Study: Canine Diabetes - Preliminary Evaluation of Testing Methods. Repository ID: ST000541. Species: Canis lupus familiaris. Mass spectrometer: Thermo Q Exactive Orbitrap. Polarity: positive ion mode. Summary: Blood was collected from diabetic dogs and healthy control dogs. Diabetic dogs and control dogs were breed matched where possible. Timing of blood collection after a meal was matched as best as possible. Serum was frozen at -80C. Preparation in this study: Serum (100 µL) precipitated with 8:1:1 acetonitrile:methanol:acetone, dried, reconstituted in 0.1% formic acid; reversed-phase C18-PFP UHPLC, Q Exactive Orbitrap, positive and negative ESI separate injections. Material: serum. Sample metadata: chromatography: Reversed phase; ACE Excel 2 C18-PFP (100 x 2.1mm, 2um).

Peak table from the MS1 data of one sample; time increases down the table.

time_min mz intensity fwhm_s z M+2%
0.82 275.0699 2.7e5 1 - -
0.82 224.1119 2.1e5 1 - -
0.82 338.1546 1.8e5 2 - -
0.82 105.0673 1.8e5 1 - -
0.83 192.0349 1.2e6 2 2 -
0.83 81.0334 1.1e6 2 - -
0.83 111.0439 1.0e6 3 1 -
0.83 152.0467 1.0e6 2 - -
0.83 274.0682 9.0e5 2 2 -
0.83 147.0651 8.6e5 5 - -
0.83 413.0954 8.1e5 2 - -
0.83 115.0867 7.8e5 2 - -
0.83 191.1020 7.3e5 2 - -
0.83 83.0490 3.3e5 2 - -
0.83 193.0541 2.9e5 2 - -
0.83 419.0388 2.7e5 1 - -
0.83 353.1004 2.7e5 1 - -
0.83 383.0609 2.2e5 1 - -
0.83 382.0542 2.1e5 1 - -
0.83 193.0354 2.0e5 1 - -
0.83 141.0405 2.0e5 1 - -
0.83 150.0216 1.9e5 1 - -
0.83 227.0497 1.9e5 2 - -
0.83 177.0865 1.9e5 2 - -
0.83 192.0455 1.8e5 3 - -
0.83 113.0596 7.1e5 106 - -
0.83 134.0444 6.4e5 2 - -
0.83 204.5618 6.2e5 2 2 -
0.83 132.0349 4.5e5 3 - -
0.83 151.0275 3.4e5 3 - -
0.83 214.0651 2.5e5 2 - -
0.83 142.0608 2.3e5 1 - -
0.83 373.0597 2.0e5 1 - -
0.83 212.5482 1.8e5 1 - -
0.83 141.1271 1.7e5 2 - -
0.83 255.0445 1.6e5 1 - -
0.83 275.1339 6.1e5 2 - -
0.83 246.1805 4.7e5 2 - -
0.83 384.0623 3.0e5 2 - -
0.83 263.9918 2.3e5 3 - -
